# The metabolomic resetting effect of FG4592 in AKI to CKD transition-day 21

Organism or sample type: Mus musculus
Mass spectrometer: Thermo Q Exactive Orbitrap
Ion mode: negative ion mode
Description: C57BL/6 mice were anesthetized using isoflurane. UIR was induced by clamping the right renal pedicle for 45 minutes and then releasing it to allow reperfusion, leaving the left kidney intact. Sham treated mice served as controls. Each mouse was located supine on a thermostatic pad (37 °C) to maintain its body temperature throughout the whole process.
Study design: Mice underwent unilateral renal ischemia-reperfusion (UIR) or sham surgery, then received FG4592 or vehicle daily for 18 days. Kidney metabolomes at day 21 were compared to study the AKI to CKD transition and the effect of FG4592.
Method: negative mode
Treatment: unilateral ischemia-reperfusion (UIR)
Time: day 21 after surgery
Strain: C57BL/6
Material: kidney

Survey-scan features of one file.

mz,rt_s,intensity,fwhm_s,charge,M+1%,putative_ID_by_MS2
164.071,327,2.3e7,7,1,10,
103.039,327,2.2e6,9,-,-,
194.905,327,1.4e6,23,-,-,
158.081,327,1.1e6,5,-,-,
165.039,327,9.5e5,8,1,6,
147.044,327,6.7e5,6,1,12,
129.054,328,7.9e5,9,1,8,
220.064,328,6.4e5,4,1,9,
283.069,329,3.6e6,3,1,11,
158.081,330,1.4e6,6,1,9,C7H12NO3-
134.893,337,6.3e5,5,-,-,
103.039,341,2.1e6,9,-,-,
129.054,342,1.4e6,6,1,7,
116.927,343,6.2e5,19,-,-,
326.125,344,2.1e6,5,1,16,
130.086,344,1.1e6,81,-,-,C6H12NO2-
277.060,345,1.5e6,5,1,10,
241.083,345,1.0e6,5,1,10,
287.089,345,1.0e6,5,1,11,
134.893,345,6.6e5,7,-,-,
178.050,347,2.3e7,5,1,10,
134.060,347,1.1e6,4,1,9,
134.893,347,6.9e5,8,-,-,
130.086,348,1.1e6,3,-,-,
312.095,349,1.3e6,6,1,12,
182.045,350,2.3e6,5,1,8,
130.086,350,1.1e6,4,-,-,
322.950,355,2.0e7,6,1,9,
326.944,355,6.0e6,6,1,9,
648.905,355,5.6e6,5,1,18,
646.908,355,2.8e6,5,1,17,C16H21Cl6O14-
103.039,355,2.2e6,19,-,-,
652.899,355,1.8e6,5,1,19,
286.973,355,1.4e6,6,-,-,
288.971,355,8.8e5,6,1,7,
130.086,359,1.1e6,7,-,-,
188.034,359,1.0e6,4,1,11,C10H6NO3-
784.152,365,8.7e5,3,1,34,
134.893,366,6.4e5,5,-,-,
130.086,367,1.2e6,5,-,-,
188.985,369,4.4e6,6,-,-,
103.039,375,2.1e6,2,-,-,
116.927,376,7.1e5,7,-,-,
203.082,377,1.4e7,4,1,12,
103.039,377,2.2e6,6,-,-,C4H7O3-
202.108,377,1.6e6,5,1,10,
165.039,377,1.1e6,6,1,7,C5H9O6-
134.893,377,8.0e5,5,-,-,
192.066,380,7.1e6,5,1,12,
134.894,383,6.5e5,3,-,-,
130.086,386,1.2e6,21,-,-,C6H12NO2-
134.893,386,9.9e5,9,-,-,
103.039,386,2.2e6,7,-,-,
329.031,386,6.4e5,5,1,12,
198.032,387,3.7e7,4,1,9,C9H9ClNO2-
194.905,387,2.0e6,11,-,-,
135.030,387,1.7e6,341,-,-,C5H3N4O-
134.893,387,1.0e6,4,-,-,
181.005,387,8.2e5,4,1,12,
116.927,387,7.6e5,11,-,-,
128.034,394,2.2e6,4,-,-,
134.893,394,6.8e5,2,-,-,
172.990,394,4.4e6,6,1,7,
103.039,394,2.2e6,7,-,-,
130.086,394,1.2e6,4,-,-,
130.086,396,1.2e6,2,-,-,
116.927,396,6.0e5,2,-,-,
128.034,397,2.0e6,2,-,-,
404.193,397,1.8e6,3,1,20,
134.893,397,7.2e5,2,-,-,
130.086,398,1.2e6,2,-,-,
359.125,399,8.7e5,9,1,23,
134.893,399,7.3e5,4,-,-,
103.039,400,2.1e6,4,-,-,C4H7O3-
103.039,402,2.1e6,5,-,-,C4H7O3-
103.039,407,2.1e6,5,-,-,
236.093,408,8.7e5,4,1,13,C12H14NO4-
404.193,409,2.0e6,4,1,21,
351.964,409,1.1e6,4,1,13,
349.964,409,8.6e5,4,-,-,
232.918,410,4.1e6,6,1,6,
236.912,410,1.3e6,6,1,7,
172.097,411,1.9e6,5,1,9,
103.039,412,2.3e6,3,-,-,
231.077,412,9.0e5,5,1,13,
130.086,417,1.3e6,7,-,-,
116.927,418,6.2e5,24,-,-,
128.034,418,2.2e6,24,-,-,C5H6NO3-
103.039,423,2.2e6,1,-,-,C4H7O3-
134.894,423,7.4e5,3,-,-,
212.002,423,4.5e6,5,1,9,
103.039,425,2.2e6,4,-,-,C4H7O3-
134.894,428,7.3e5,3,-,-,
103.039,428,2.0e6,2,-,-,C4H7O3-
103.039,432,2.1e6,5,-,-,
240.043,435,1.6e6,4,1,11,C11H11ClNO3-
103.039,440,2.1e6,4,-,-,
342.088,443,1.7e6,3,1,13,
134.046,443,7.6e5,147,1,6,C5H4N5-
103.039,444,2.0e6,3,-,-,
103.039,448,2.2e6,10,-,-,C4H7O3-
242.908,449,2.5e6,4,1,3,
240.911,449,1.8e6,4,1,4,
116.927,449,1.1e6,11,-,-,
267.931,449,8.3e5,4,1,4,
87.018,449,6.4e5,4,-,-,
204.066,450,5.4e6,5,1,11,
130.086,452,1.4e6,31,-,-,C6H12NO2-
421.138,455,7.9e5,3,1,20,C18H21N4O8-
128.034,472,2.4e6,43,-,-,C5H6NO3-
346.945,472,2.0e6,3,1,9,
354.977,472,2.0e6,4,1,9,
344.948,472,1.6e6,3,1,9,
149.993,472,9.0e5,14,-,-,
371.967,472,7.4e5,4,1,8,
358.971,472,6.0e5,4,-,-,
268.156,474,6.1e5,4,1,16,
187.006,474,7.7e5,6,1,9,C7H7O4S-
149.993,481,1.8e6,9,-,-,
226.874,482,8.6e5,5,1,2,
116.070,488,6.0e5,69,-,-,C5H10NO2-
149.993,489,2.5e6,7,-,-,
198.113,489,9.9e5,8,1,12,
164.071,495,6.2e5,26,-,-,
149.993,495,2.9e6,7,-,-,
149.993,499,2.8e6,3,-,-,
149.993,501,2.9e6,3,-,-,
149.993,503,3.0e6,7,-,-,
128.034,504,2.4e6,27,-,-,C5H6NO3-
121.028,504,1.2e6,5,1,7,
149.993,510,2.9e6,4,-,-,
134.893,510,1.5e6,60,-,-,
149.993,515,3.0e6,3,-,-,
149.993,517,2.9e6,2,-,-,
164.071,522,7.2e5,20,-,-,
111.019,523,1.4e6,175,-,-,
130.086,524,1.4e6,6,-,-,
164.071,525,6.8e5,5,-,-,
149.993,525,3.0e6,7,-,-,
369.229,525,2.8e6,19,1,23,
128.034,526,2.4e6,6,-,-,
134.893,526,1.7e6,25,-,-,
116.927,529,1.1e6,79,-,-,
368.093,530,1.1e6,5,1,13,
341.074,531,1.6e6,4,1,14,
305.097,531,1.3e6,4,1,13,
351.103,531,1.2e6,4,1,14,
130.086,532,1.5e6,24,-,-,C6H12NO2-
164.071,532,7.6e5,5,-,-,
111.019,534,1.4e6,17,-,-,
149.993,537,2.9e6,4,-,-,
128.034,537,2.4e6,22,-,-,C5H6NO3-
149.993,539,3.1e6,2,-,-,
109.003,539,6.3e5,13,-,-,
313.120,540,6.9e5,7,1,19,
174.955,540,7.2e5,21,-,-,
149.993,543,2.9e6,5,-,-,
321.044,548,1.3e6,5,1,16,
149.993,548,2.9e6,3,-,-,
149.993,549,2.8e6,4,-,-,
149.993,556,3.0e6,10,-,-,
313.120,557,7.2e5,7,1,18,
109.003,557,6.1e5,6,-,-,
128.034,559,2.4e6,17,-,-,
141.923,560,7.2e5,13,-,-,
109.003,562,6.1e5,7,-,-,
149.993,563,2.9e6,7,-,-,
164.071,563,8.4e5,36,-,-,C9H10NO2-
141.923,564,8.0e5,6,-,-,
128.034,570,2.3e6,3,-,-,
141.923,570,9.0e5,3,-,-,
226.994,571,3.2e6,6,1,8,
149.993,573,3.0e6,5,-,-,
128.034,573,2.5e6,22,-,-,C5H6NO3-
109.003,573,7.0e5,5,-,-,
134.893,574,2.2e6,43,-,-,
141.923,574,1.0e6,5,-,-,
136.890,574,7.2e5,37,-,-,
149.993,575,2.9e6,2,-,-,
377.071,577,9.5e5,7,1,17,
164.071,577,8.4e5,10,-,-,C9H10NO2-
149.993,579,3.0e6,6,-,-,
109.003,580,6.7e5,7,-,-,
141.923,581,9.8e5,9,1,2,
136.890,583,6.7e5,14,-,-,
149.993,584,2.9e6,3,-,-,
141.923,588,1.0e6,4,-,-,
149.993,588,3.1e6,4,-,-,
141.923,590,1.0e6,10,-,-,
109.003,590,7.3e5,13,-,-,
144.044,591,9.8e5,5,-,-,
164.071,592,9.1e5,16,-,-,
284.097,595,7.7e5,5,1,14,
164.071,598,9.0e5,7,-,-,
128.034,600,2.4e6,8,-,-,
141.923,601,8.4e5,3,-,-,
149.993,602,2.7e6,2,-,-,
109.003,602,6.4e5,8,-,-,
149.993,603,2.8e6,2,-,-,
103.039,603,2.4e6,227,-,-,C4H7O3-
